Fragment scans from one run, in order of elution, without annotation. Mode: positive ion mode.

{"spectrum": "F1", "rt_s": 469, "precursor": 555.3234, "mzs": [546.9434, 541.9449, 541.1550, 539.9519, 539.3546, 539.0176, 538.1943, 537.1210, 536.7443, 536.0177, 529.5337, 529.0308, 528.0028, 526.9922, 524.9956, 523.9823, 523.0071, 522.0436, 512.0822, 511.2556, 509.4149, 498.9974, 493.0183, 491.2939, 467.0128, 437.0710, 424.2680, 339.2085], "intensities": [4, 6, 4, 4, 3, 7, 8, 10, 3, 3, 3, 4, 9, 15, 18, 36, 100, 5, 4, 3, 3, 5, 4, 4, 5, 3, 4, 3]}

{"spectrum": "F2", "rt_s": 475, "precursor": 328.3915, "mzs": [311.2517, 310.2865, 309.2776, 308.3146, 293.2991, 292.3259, 163.1907, 135.1632, 109.1181], "intensities": [11, 100, 10, 25, 4, 23, 1, 1, 1]}

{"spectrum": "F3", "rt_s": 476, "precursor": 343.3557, "mzs": [327.1609, 326.2425, 325.1929, 324.2081, 323.2452, 315.1722, 309.2591, 308.2434, 307.0714, 306.2163, 306.0185, 284.2773, 284.1135, 283.0446, 280.2072, 241.1237, 240.2456], "intensities": [2, 43, 5, 11, 2, 1, 3, 9, 2, 2, 2, 1, 2, 1, 2, 5, 100]}

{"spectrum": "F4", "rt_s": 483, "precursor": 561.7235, "mzs": [543.4905, 532.9714, 515.9504, 514.9562, 487.9883, 441.9906, 441.0711, 374.0325, 373.0080, 372.7437, 372.3286, 370.7896, 366.0221, 348.7643, 348.2958, 346.7130, 345.7841, 345.2997, 344.6800, 343.9769, 343.3432, 342.8751, 342.1247, 340.9737, 324.1070, 323.0354, 203.1199, 191.0273], "intensities": [24, 98, 23, 79, 21, 22, 25, 41, 57, 100, 26, 39, 23, 29, 21, 22, 24, 25, 30, 22, 46, 55, 51, 34, 22, 36, 22, 23]}

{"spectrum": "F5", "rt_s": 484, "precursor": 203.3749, "mzs": [183.2089, 176.0842, 175.1482, 161.1457, 159.0216, 148.0939, 147.1595, 135.1107, 133.1059, 121.1569, 119.0813, 107.1203], "intensities": [3, 4, 61, 69, 7, 14, 100, 1, 21, 50, 14, 23]}

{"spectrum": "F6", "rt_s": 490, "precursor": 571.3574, "mzs": [557.9894, 556.9843, 555.9975, 545.7760, 544.0679, 541.9557, 540.9796, 539.9791, 539.0116, 528.9280, 527.9877, 523.5535, 513.1006, 512.0564, 511.0073, 496.9019, 495.9742, 484.9385, 484.0275], "intensities": [8, 30, 100, 1, 1, 5, 11, 8, 22, 1, 2, 1, 2, 11, 35, 2, 2, 2, 1]}

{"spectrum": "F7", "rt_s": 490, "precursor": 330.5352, "mzs": [313.2879, 312.8939, 312.2864, 295.3658, 294.3098], "intensities": [26, 1, 100, 6, 22]}

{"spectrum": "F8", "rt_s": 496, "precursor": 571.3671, "mzs": [558.0523, 556.9749, 555.9934, 554.9864, 554.0061, 553.0239, 543.0422, 542.0314, 541.0062, 540.0370, 539.0094, 538.0199, 534.9974, 528.0752, 526.9686, 526.0194, 525.0610, 524.0035, 523.0361, 522.0219, 521.0150, 512.0162, 511.0422, 497.0858], "intensities": [2, 14, 48, 13, 35, 100, 1, 2, 7, 11, 19, 3, 1, 1, 3, 8, 29, 3, 15, 18, 13, 4, 11, 1]}

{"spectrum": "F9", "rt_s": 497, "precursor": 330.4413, "mzs": [313.2971, 312.3145, 311.3220, 310.3047, 294.3401, 293.3000, 275.2774], "intensities": [19, 81, 33, 100, 19, 3, 4]}

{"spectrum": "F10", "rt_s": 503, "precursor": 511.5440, "mzs": [502.6532, 496.2779, 495.2232, 494.2909, 493.3548, 492.2495, 486.5159, 482.9036, 477.2159, 476.1808, 467.0152, 465.0865, 456.0391, 455.2244, 450.0596, 449.1218, 441.1917, 413.2752, 400.1995, 383.2527, 381.2091, 365.1645, 285.0811, 273.0721, 232.1635, 218.1015, 215.1228, 214.0876], "intensities": [4, 7, 39, 100, 17, 6, 3, 3, 4, 3, 3, 5, 3, 3, 3, 4, 4, 4, 6, 4, 5, 6, 3, 4, 12, 2, 13, 57]}

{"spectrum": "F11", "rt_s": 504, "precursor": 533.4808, "mzs": [518.2689, 517.3033, 517.0381, 516.2489, 515.3148, 514.2260, 506.9523, 501.3818, 500.3555, 490.3028, 489.2849, 488.2837, 472.2791, 470.2902, 407.2257, 406.3139, 405.2426, 388.2129, 387.2621, 386.3419, 372.2891, 363.1649, 351.1133, 348.0179, 347.0446, 334.1064, 307.0300, 301.2675], "intensities": [4, 19, 22, 79, 6, 5, 3, 5, 8, 7, 31, 100, 7, 3, 3, 16, 68, 12, 42, 11, 3, 3, 3, 3, 30, 3, 3, 3]}

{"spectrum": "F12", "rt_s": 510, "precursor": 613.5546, "mzs": [598.2812, 597.2606, 596.2526, 585.3350, 570.3426, 569.3060, 568.2863, 552.2999, 486.3036, 485.2733, 469.2761, 468.3097, 467.2842, 466.3177, 408.0907, 407.2242, 400.1756, 399.3163, 390.1692, 383.2476, 382.2605, 381.2147, 363.1754, 362.0822, 354.2112, 310.1809, 279.1332, 261.0842], "intensities": [8, 21, 93, 2, 7, 31, 100, 4, 24, 76, 3, 18, 56, 13, 3, 21, 2, 5, 12, 2, 2, 6, 3, 6, 10, 3, 4, 4]}

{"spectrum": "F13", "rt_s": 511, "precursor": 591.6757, "mzs": [575.2109, 574.2450, 573.3134, 562.9779, 561.9429, 561.6536, 557.0640, 546.5879, 462.1996, 461.1591, 454.2345, 453.2070, 445.3409, 445.1454, 428.2452, 361.1421, 360.2225, 342.2811, 333.2750, 332.2289, 313.9777, 271.1491, 234.1668, 233.1406, 232.0971, 223.1118, 215.0681, 214.0696], "intensities": [18, 100, 38, 7, 15, 4, 6, 5, 13, 4, 5, 21, 8, 18, 5, 17, 79, 7, 4, 22, 4, 7, 9, 56, 95, 4, 19, 36]}

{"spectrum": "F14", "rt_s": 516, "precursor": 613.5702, "mzs": [598.4857, 597.2069, 596.2583, 595.1885, 594.2783, 582.9319, 581.9291, 578.6492, 576.0078, 569.2336, 568.2850, 567.3744, 552.3577, 549.2249, 516.0201, 486.3113, 485.3064, 468.2128, 467.2932, 466.3442, 448.4758, 437.1556, 407.1558, 400.2561, 390.1222, 362.2081, 354.1186, 297.8549], "intensities": [7, 35, 100, 8, 12, 8, 8, 7, 6, 24, 85, 9, 6, 10, 11, 13, 64, 6, 32, 11, 6, 6, 21, 7, 7, 12, 8, 6]}

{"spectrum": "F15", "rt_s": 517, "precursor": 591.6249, "mzs": [577.9744, 575.3636, 575.1107, 574.2155, 573.2716, 572.1420, 563.0171, 561.9739, 557.9114, 550.0790, 546.0415, 545.2296, 525.0464, 499.1145, 462.1788, 445.2494, 428.3220, 410.3472, 361.2182, 360.2343, 334.0505, 332.2832, 275.7541, 234.1171, 233.2411, 232.1768, 215.0866, 214.0782], "intensities": [33, 16, 29, 97, 45, 34, 30, 40, 12, 15, 14, 12, 12, 12, 15, 29, 21, 12, 15, 84, 13, 28, 13, 18, 100, 89, 15, 41]}

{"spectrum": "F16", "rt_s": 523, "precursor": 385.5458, "mzs": [368.2369, 367.2308, 355.2319, 349.1857, 339.3264, 337.1786, 327.2042, 311.1939, 309.1849, 279.1702, 273.1247, 271.1325, 265.1308, 261.1871, 259.0365, 255.1503, 253.1427, 249.1555, 243.2266, 241.0923, 239.1833, 237.1404, 235.1460, 227.0739, 223.1082, 211.1310, 209.1376, 159.1224], "intensities": [34, 100, 11, 13, 4, 6, 5, 5, 10, 5, 7, 9, 6, 5, 6, 15, 8, 4, 7, 14, 5, 6, 8, 5, 6, 5, 5, 4]}

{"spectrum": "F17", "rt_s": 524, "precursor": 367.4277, "mzs": [350.2502, 349.2216, 337.2977, 331.2100, 321.2521, 311.1641, 309.2551, 295.1893, 294.1237, 293.1304, 267.1862, 265.1353, 259.1180, 257.0864, 253.1338, 249.0553, 241.1044, 239.1234, 237.1396, 235.1139, 227.1742, 225.1426, 223.1210, 215.0683, 213.1147, 187.1482, 183.1390, 171.1119], "intensities": [18, 100, 9, 14, 12, 12, 12, 14, 11, 14, 9, 10, 15, 14, 20, 8, 30, 13, 16, 17, 11, 11, 16, 9, 9, 11, 9, 9]}

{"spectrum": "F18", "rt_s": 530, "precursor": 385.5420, "mzs": [368.2476, 367.2298, 366.2953, 355.2411, 349.2176, 339.2386, 337.2047, 327.1987, 309.1488, 295.2000, 293.2237, 291.1976, 273.1684, 271.1309, 267.1950, 259.1384, 255.1557, 253.1814, 243.1004, 241.1344, 239.1575, 237.1582, 235.1638, 227.1399, 223.1437, 217.1786, 201.1163, 171.1346], "intensities": [20, 100, 11, 11, 20, 6, 8, 6, 9, 6, 5, 8, 5, 8, 4, 9, 15, 8, 8, 11, 7, 6, 5, 6, 5, 5, 5, 5]}

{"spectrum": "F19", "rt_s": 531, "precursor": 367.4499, "mzs": [350.2333, 349.2512, 348.2167, 347.2184, 344.9388, 342.9671, 331.2706, 330.8898, 309.2276, 291.1908, 279.2036, 275.1227, 269.1976, 265.2391, 262.0637, 257.1703, 255.1627, 251.1902, 241.1397, 237.1797, 235.2016, 225.1371, 223.1814, 221.1132, 209.1200, 195.1339, 157.1723, 145.0280], "intensities": [7, 41, 9, 8, 100, 5, 6, 10, 11, 7, 5, 12, 7, 5, 5, 5, 8, 6, 10, 6, 5, 10, 13, 8, 8, 6, 6, 5]}

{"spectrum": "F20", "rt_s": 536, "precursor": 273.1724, "mzs": [265.8361, 263.2118, 257.9846, 256.8348, 256.3031, 255.2333, 254.1487, 253.1392, 248.7408, 242.9460, 241.1780, 239.0499, 230.8661, 229.9294, 229.1738, 227.0817, 226.1199, 224.9721, 211.9917, 204.8192, 197.0845, 189.1151, 175.1152, 171.1175, 161.1158, 159.9593, 149.1237, 144.0449], "intensities": [14, 13, 30, 26, 9, 35, 53, 90, 10, 14, 9, 27, 14, 8, 100, 61, 62, 9, 9, 16, 15, 9, 12, 18, 8, 10, 18, 9]}

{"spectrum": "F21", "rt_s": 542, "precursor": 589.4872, "mzs": [574.2346, 573.2707, 572.2775, 571.2821, 561.3392, 546.3031, 545.2728, 544.3144, 528.3313, 463.3203, 462.3083, 461.2822, 444.2942, 443.3356, 442.3630, 425.3509, 421.2221, 404.1636, 376.2816, 375.2659, 358.2745, 357.3058, 334.1309, 330.2679, 325.1316, 308.1490, 280.1434, 264.1167], "intensities": [6, 22, 81, 9, 4, 9, 37, 100, 5, 4, 24, 79, 8, 47, 18, 3, 13, 4, 8, 10, 4, 10, 4, 15, 8, 6, 5, 3]}

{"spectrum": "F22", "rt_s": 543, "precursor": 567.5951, "mzs": [551.2372, 550.2567, 549.3418, 533.2272, 532.2334, 456.2941, 439.2410, 438.2635, 437.3010, 422.3142, 421.2378, 355.1906, 354.2125, 337.2391, 336.2491, 320.2393, 319.2416, 318.2505, 308.3604, 303.1046, 290.2778, 266.2213, 265.2475, 233.1833, 232.1263, 215.1370, 214.1214, 185.0670], "intensities": [20, 72, 13, 3, 3, 4, 2, 2, 3, 4, 10, 1, 4, 2, 4, 2, 19, 100, 1, 1, 2, 1, 3, 2, 22, 7, 26, 2]}

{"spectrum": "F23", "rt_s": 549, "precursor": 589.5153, "mzs": [573.9910, 573.2928, 572.2465, 571.2495, 554.3211, 546.3304, 545.3026, 544.4518, 544.2537, 528.3604, 527.3130, 526.2534, 462.3081, 461.3074, 444.2956, 443.2882, 442.3324, 421.1673, 376.1375, 375.2930, 363.1153, 357.2744, 351.1307, 330.2776, 325.1219, 308.0450, 280.1381, 279.1280], "intensities": [4, 30, 100, 10, 5, 7, 42, 11, 80, 6, 5, 5, 23, 78, 10, 73, 17, 10, 11, 7, 6, 13, 8, 14, 10, 7, 7, 4]}

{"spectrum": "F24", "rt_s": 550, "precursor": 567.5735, "mzs": [552.2338, 551.1846, 550.2930, 549.2878, 548.3271, 548.1095, 533.2539, 532.4084, 532.0593, 509.1832, 505.0214, 501.6783, 494.2575, 479.3504, 466.2830, 437.3118, 437.0709, 421.2802, 354.2119, 353.1343, 336.1899, 319.2314, 318.2304, 308.2817, 303.1172, 232.1085, 215.1035, 214.0916], "intensities": [3, 25, 62, 23, 3, 6, 4, 3, 3, 7, 3, 3, 6, 3, 7, 4, 4, 6, 3, 3, 3, 20, 100, 3, 3, 20, 3, 25]}

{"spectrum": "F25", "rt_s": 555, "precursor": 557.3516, "mzs": [541.0358, 540.0007, 539.0143, 527.0339, 526.0287, 525.0319, 524.0369, 521.1897, 515.0631, 513.9545, 513.0490, 511.0304, 214.1190], "intensities": [6, 27, 100, 9, 31, 42, 2, 1, 1, 1, 7, 2, 1]}

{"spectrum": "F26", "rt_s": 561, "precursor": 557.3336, "mzs": [541.1482, 541.0013, 540.0079, 539.0417, 528.0220, 527.0308, 526.0602, 525.0397, 524.0714, 520.2686, 515.1538, 514.0895, 513.0699, 511.9362, 511.0266, 509.1272, 498.0131, 497.0450, 485.2611, 455.4596, 415.0737, 287.0106, 273.0878, 272.0460, 259.0560, 214.0403], "intensities": [1, 9, 35, 100, 2, 13, 35, 41, 2, 2, 2, 3, 7, 1, 1, 1, 1, 1, 1, 1, 1, 17, 7, 1, 2, 1]}

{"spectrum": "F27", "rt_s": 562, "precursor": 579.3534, "mzs": [568.5428, 563.0026, 562.2964, 562.1204, 561.1334, 560.3829, 557.2820, 557.0229, 551.0078, 550.0360, 548.9987, 548.0089, 546.9318, 544.1816, 543.0404, 534.2153, 531.9970, 531.0192, 529.2382, 515.2690, 481.3580, 480.2933, 465.1602, 456.3617, 367.2231, 355.1314, 354.2116, 294.9960], "intensities": [2, 5, 2, 6, 17, 3, 2, 2, 3, 8, 60, 100, 2, 3, 2, 2, 6, 14, 3, 2, 2, 13, 3, 2, 6, 3, 9, 3]}

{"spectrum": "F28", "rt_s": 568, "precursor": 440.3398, "mzs": [423.2397, 422.2426, 421.2966, 420.3039, 410.0536, 380.1601, 379.1600, 300.2622, 299.2559, 295.1412, 270.9826, 191.0668, 161.1516], "intensities": [21, 100, 3, 1, 1, 2, 4, 12, 49, 1, 2, 1, 3]}

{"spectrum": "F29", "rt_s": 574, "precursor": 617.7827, "mzs": [602.2964, 601.2930, 601.0078, 600.2772, 599.3523, 582.2114, 489.2439, 488.3035, 473.3656, 471.2816, 454.2187, 453.3544, 451.2029, 387.2060, 386.3733, 377.2605, 366.9987, 342.2581, 335.2477, 317.2608, 299.1994, 283.1265, 271.2510, 261.2004, 232.0748, 225.8969, 220.0962, 214.0826], "intensities": [28, 29, 7, 100, 36, 6, 5, 7, 10, 38, 6, 12, 8, 8, 17, 8, 6, 6, 16, 37, 8, 14, 6, 58, 45, 6, 7, 15]}

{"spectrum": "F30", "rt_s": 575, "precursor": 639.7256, "mzs": [624.2823, 623.3875, 623.1984, 622.2791, 597.3118, 596.3538, 595.3016, 594.3021, 552.2855, 524.2840, 514.2601, 513.2954, 512.3243, 511.2923, 495.2881, 494.3541, 493.3007, 427.2896, 409.2764, 407.1688, 405.1086, 390.0525, 382.2693, 380.1859, 362.0851, 349.0831, 332.0491, 306.0832], "intensities": [57, 8, 23, 67, 13, 100, 30, 76, 7, 8, 10, 92, 20, 67, 34, 30, 29, 7, 13, 15, 8, 8, 20, 7, 6, 6, 6, 5]}

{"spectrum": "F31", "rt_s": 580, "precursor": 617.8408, "mzs": [602.2910, 601.2816, 600.2917, 599.3506, 598.1323, 586.9944, 584.4526, 583.2913, 559.0209, 556.3462, 526.9895, 525.8371, 499.4096, 473.3226, 471.2290, 388.2173, 386.2766, 370.2421, 367.1687, 360.2334, 335.2969, 318.2690, 317.2224, 299.3023, 283.0587, 261.2101, 232.1154, 214.0969], "intensities": [26, 55, 100, 50, 10, 10, 7, 10, 7, 10, 7, 7, 9, 11, 12, 11, 19, 7, 7, 10, 11, 7, 23, 10, 14, 42, 40, 9]}

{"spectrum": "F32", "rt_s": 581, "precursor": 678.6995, "mzs": [663.1669, 662.2712, 636.2571, 618.4077, 606.2421, 580.2648, 579.2482, 578.2646, 567.1482, 565.1848, 549.2936, 549.0559, 535.2734, 468.1954, 467.2567, 466.1955, 465.2112, 451.2067, 449.1622, 447.2221, 433.2142, 366.1889, 365.1775, 355.1805, 354.1493, 351.9887, 254.0586, 252.0904], "intensities": [2, 75, 3, 1, 6, 7, 27, 100, 3, 3, 3, 1, 1, 1, 4, 10, 51, 3, 1, 9, 2, 1, 10, 3, 14, 1, 2, 2]}

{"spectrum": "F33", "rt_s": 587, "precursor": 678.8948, "mzs": [662.1860, 579.2833, 578.2121, 567.2388, 566.2809, 565.3022, 468.2401, 467.2644, 465.2957, 451.2374, 355.1480, 354.1506, 352.1623, 336.2439, 336.0617], "intensities": [2, 2, 9, 100, 1, 6, 2, 14, 4, 2, 3, 14, 4, 1, 2]}

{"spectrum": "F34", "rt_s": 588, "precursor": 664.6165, "mzs": [648.2626, 647.2763, 646.2809, 645.3028, 641.2046, 621.1775, 620.2645, 617.3342, 608.2402, 607.2195, 606.2482, 592.2938, 581.6091, 553.1794, 552.2625, 551.2701, 549.2621, 543.3925, 539.2480, 535.1777, 534.1122, 533.2787, 533.0367, 523.2812, 493.2542, 449.2007, 421.1710, 336.2325], "intensities": [8, 42, 100, 4, 2, 2, 4, 1, 2, 9, 26, 1, 1, 37, 3, 6, 5, 3, 2, 2, 3, 4, 1, 1, 3, 2, 1, 2]}

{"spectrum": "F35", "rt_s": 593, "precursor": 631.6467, "mzs": [616.2719, 615.2939, 614.3009, 613.3123, 596.3470, 585.1291, 486.2838, 485.3016, 467.2956, 451.1927, 401.2050, 400.2681, 382.2041, 377.1522, 372.3031, 349.3118, 349.1159, 332.3497, 331.2412, 313.2096, 284.1932, 283.0663, 276.2787, 275.2359, 265.9553, 261.1100, 232.1313, 214.1054], "intensities": [6, 35, 100, 38, 14, 5, 7, 20, 11, 5, 10, 15, 5, 6, 9, 8, 7, 5, 21, 6, 4, 13, 10, 32, 4, 4, 33, 9]}

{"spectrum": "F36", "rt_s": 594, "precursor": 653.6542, "mzs": [638.2956, 637.2609, 636.3100, 610.3531, 609.2865, 608.3187, 592.4080, 566.3731, 538.3614, 527.4070, 526.3472, 525.3290, 522.3859, 511.3277, 508.2722, 507.2914, 506.2964, 465.3564, 439.2774, 406.1718, 405.2331, 388.1304, 351.1161, 350.0378, 349.0585, 332.0429, 306.1000, 254.1092], "intensities": [12, 26, 100, 17, 34, 80, 7, 9, 10, 10, 35, 76, 6, 4, 17, 45, 10, 5, 5, 4, 17, 7, 4, 7, 6, 6, 7, 6]}

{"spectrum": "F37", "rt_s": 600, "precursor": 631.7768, "mzs": [616.2406, 615.3136, 614.8301, 614.2987, 613.2524, 586.2282, 487.2238, 485.2373, 478.2509, 471.2422, 453.2289, 402.2719, 400.2213, 392.3018, 386.2964, 372.2202, 356.2687, 335.2127, 331.2002, 317.2479, 283.1496, 276.1857, 275.2675, 261.1918, 247.1362, 233.1176, 232.1137, 214.0576], "intensities": [15, 36, 8, 100, 19, 7, 10, 15, 18, 36, 13, 10, 18, 8, 13, 10, 7, 8, 14, 20, 7, 8, 45, 16, 36, 9, 24, 12]}

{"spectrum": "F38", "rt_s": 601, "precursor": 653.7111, "mzs": [638.3375, 637.3810, 636.2886, 635.3364, 635.0367, 634.3399, 622.3701, 621.9725, 610.4264, 610.2546, 609.3494, 608.3239, 539.2731, 527.3694, 526.3701, 525.3323, 513.1865, 511.2566, 509.3099, 508.3235, 507.3122, 506.3272, 453.5179, 422.2307, 407.1601, 405.1975, 349.1062, 305.1125], "intensities": [46, 30, 81, 11, 12, 20, 16, 15, 16, 52, 38, 100, 14, 57, 38, 79, 12, 44, 29, 25, 39, 11, 11, 20, 19, 20, 14, 12]}

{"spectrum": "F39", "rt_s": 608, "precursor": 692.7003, "mzs": [676.3067, 674.3253, 673.4490, 636.2169, 621.3493, 620.1939, 594.2975, 593.3195, 592.3111, 581.2562, 580.2208, 579.2580, 565.2615, 549.2443, 480.2698, 479.3054, 466.2177, 465.2447, 447.2230, 379.2305, 368.1612, 367.1523, 366.2079, 365.2240, 354.1570, 336.1350, 252.1100, 218.1110], "intensities": [34, 3, 5, 10, 2, 6, 5, 30, 100, 28, 4, 14, 2, 4, 6, 14, 5, 34, 5, 2, 9, 2, 6, 5, 6, 10, 3, 2]}

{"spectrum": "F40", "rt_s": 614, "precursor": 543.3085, "mzs": [527.0466, 526.0367, 525.0410, 524.0912, 513.0447, 512.0385, 511.0671, 510.0913, 498.1042, 497.0552, 494.1039, 484.9695, 465.0830, 459.0258, 284.9908, 274.0285, 273.0357, 272.0232, 270.9426, 258.0554, 244.0757, 243.0553, 242.0605], "intensities": [6, 26, 89, 8, 3, 2, 10, 4, 1, 4, 5, 2, 1, 2, 2, 2, 17, 100, 2, 1, 4, 16, 3]}

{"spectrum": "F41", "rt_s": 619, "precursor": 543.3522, "mzs": [527.0984, 526.1016, 525.0765, 524.0794, 523.6182, 512.0419, 511.0912, 510.0027, 509.8097, 498.9819, 498.0646, 497.0622, 495.0501, 494.1071, 485.0152, 459.0736, 439.2134, 285.0851, 282.7829, 274.0085, 273.0466, 272.0356, 271.0603, 244.0450, 243.0424, 242.0181, 241.2093], "intensities": [7, 23, 86, 3, 1, 2, 5, 1, 1, 2, 1, 4, 3, 7, 2, 2, 1, 1, 1, 1, 19, 100, 3, 5, 15, 3, 1]}

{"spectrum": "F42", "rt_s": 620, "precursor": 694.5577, "mzs": [692.3524, 677.2650, 663.0238, 650.3465, 648.2518, 604.2968, 595.3516, 592.4060, 583.2612, 582.2340, 581.2570, 580.2427, 579.2345, 569.2673, 568.2531, 567.2801, 566.3881, 565.2949, 481.2574, 480.3627, 463.3109, 462.2117, 429.1166, 368.1824, 366.1395, 354.1856, 352.1461, 350.1534], "intensities": [11, 1, 1, 1, 1, 1, 2, 2, 6, 24, 85, 3, 6, 5, 31, 100, 2, 5, 2, 1, 1, 1, 1, 2, 2, 3, 3, 2]}

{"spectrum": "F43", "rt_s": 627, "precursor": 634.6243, "mzs": [563.3798, 562.1378, 551.3585, 550.2443, 549.2699, 523.1770, 522.1755, 521.2225, 477.1781, 468.2734, 467.1504, 450.2119, 449.2493, 423.2633, 422.1484, 421.2058, 354.2165, 350.1987, 337.1183, 336.1268, 326.1080, 309.0581, 308.1076, 236.0928, 225.9602, 219.1020, 218.0688, 196.0245], "intensities": [2, 2, 5, 22, 75, 4, 27, 100, 2, 2, 2, 5, 22, 2, 8, 40, 7, 2, 20, 92, 6, 7, 33, 3, 2, 3, 13, 2]}

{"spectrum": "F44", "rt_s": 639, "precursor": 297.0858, "mzs": [279.1316, 197.0526, 169.1152, 112.1155], "intensities": [84, 100, 55, 34]}

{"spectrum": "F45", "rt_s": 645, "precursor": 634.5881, "mzs": [627.2416, 626.2384, 617.3049, 549.2521, 523.3038, 522.2406, 521.2432, 508.3225, 507.2127, 449.1955, 435.2299, 422.2325, 421.1962, 408.1961, 337.2114, 336.1448, 326.1548, 323.1882, 322.1379, 312.0778, 309.1483, 308.0960, 294.1020, 280.0326, 236.1377, 232.0857, 218.0972, 196.0903], "intensities": [10, 11, 9, 10, 4, 25, 100, 8, 33, 13, 4, 4, 17, 3, 6, 31, 5, 4, 19, 3, 9, 44, 12, 5, 4, 5, 10, 5]}

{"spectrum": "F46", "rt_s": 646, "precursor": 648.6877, "mzs": [550.2605, 549.2615, 537.1992, 536.2346, 535.2510, 521.2527, 467.1942, 464.2163, 463.2051, 453.3026, 450.2696, 449.2382, 437.1334, 436.2418, 435.2512, 421.2661, 354.2105, 350.2052, 340.1219, 338.1748, 337.1974, 336.1752, 323.1498, 322.1352, 236.1439, 219.0849, 218.1328, 204.1153], "intensities": [9, 54, 3, 18, 100, 4, 2, 3, 12, 3, 6, 19, 2, 8, 36, 2, 7, 3, 4, 4, 15, 78, 5, 35, 3, 1, 12, 4]}

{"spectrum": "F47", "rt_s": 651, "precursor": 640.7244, "mzs": [622.2860, 614.2988, 613.3165, 612.3069, 529.2765, 528.2612, 527.2540, 512.3669, 500.2279, 445.1949, 428.3189, 427.2849, 414.2337, 399.1861, 345.2261, 316.0638, 315.1398, 314.1575, 268.1807, 215.1484, 214.1264, 210.2211, 197.0986, 196.1141, 187.1274, 186.0973], "intensities": [1, 2, 5, 15, 2, 10, 40, 1, 1, 6, 6, 34, 1, 3, 1, 2, 2, 5, 2, 4, 49, 2, 12, 100, 1, 7]}

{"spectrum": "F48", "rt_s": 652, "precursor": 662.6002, "mzs": [644.3212, 562.3345, 551.2109, 550.2463, 549.2594, 467.2613, 451.2050, 450.2031, 449.2638, 355.0821, 354.1635, 338.1112, 337.1568, 336.1435, 236.1154, 219.1333, 218.1038, 196.0665], "intensities": [1, 2, 4, 20, 100, 1, 1, 6, 39, 1, 11, 3, 22, 92, 5, 3, 14, 1]}

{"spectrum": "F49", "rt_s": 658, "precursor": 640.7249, "mzs": [613.2735, 612.3270, 611.7439, 529.2383, 528.2384, 527.2626, 526.7444, 513.2716, 512.3506, 500.3958, 445.2252, 444.8518, 428.1476, 427.2545, 414.1202, 399.2093, 332.0712, 315.1398, 314.1240, 268.1393, 215.1761, 214.1413, 210.0585, 198.1562, 197.1231, 196.1504, 187.1467, 186.1604], "intensities": [3, 15, 1, 3, 13, 44, 1, 2, 1, 2, 7, 2, 6, 27, 1, 1, 1, 1, 6, 2, 6, 47, 1, 2, 11, 100, 3, 8]}

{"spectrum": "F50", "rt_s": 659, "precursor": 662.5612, "mzs": [643.3704, 642.3495, 551.2744, 550.2598, 549.2720, 467.2615, 450.2466, 449.2357, 429.3247, 355.1769, 354.1713, 338.1810, 337.1635, 336.1408, 304.2393, 303.3290, 236.1050, 232.0881, 218.1260, 196.1390], "intensities": [7, 3, 4, 22, 100, 2, 7, 34, 2, 2, 11, 2, 16, 91, 2, 2, 3, 2, 12, 2]}

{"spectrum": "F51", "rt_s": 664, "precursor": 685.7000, "mzs": [667.3380, 666.2902, 642.3440, 641.2889, 640.3205, 638.4168, 612.3729, 556.3245, 555.3583, 537.2708, 528.3401, 527.2704, 445.1958, 428.2953, 427.2456, 214.1385, 197.1709, 196.1280], "intensities": [2, 3, 4, 27, 100, 1, 3, 1, 2, 1, 1, 4, 2, 1, 3, 5, 2, 12]}

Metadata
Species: Fungi
Instrument: amaZon X
Preparation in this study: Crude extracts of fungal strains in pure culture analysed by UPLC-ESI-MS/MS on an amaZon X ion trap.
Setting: root endosphere isolate
Material: crude extract of pure fungal culture
Method: UPLC-ESI-MS/MS, amaZon X
Title: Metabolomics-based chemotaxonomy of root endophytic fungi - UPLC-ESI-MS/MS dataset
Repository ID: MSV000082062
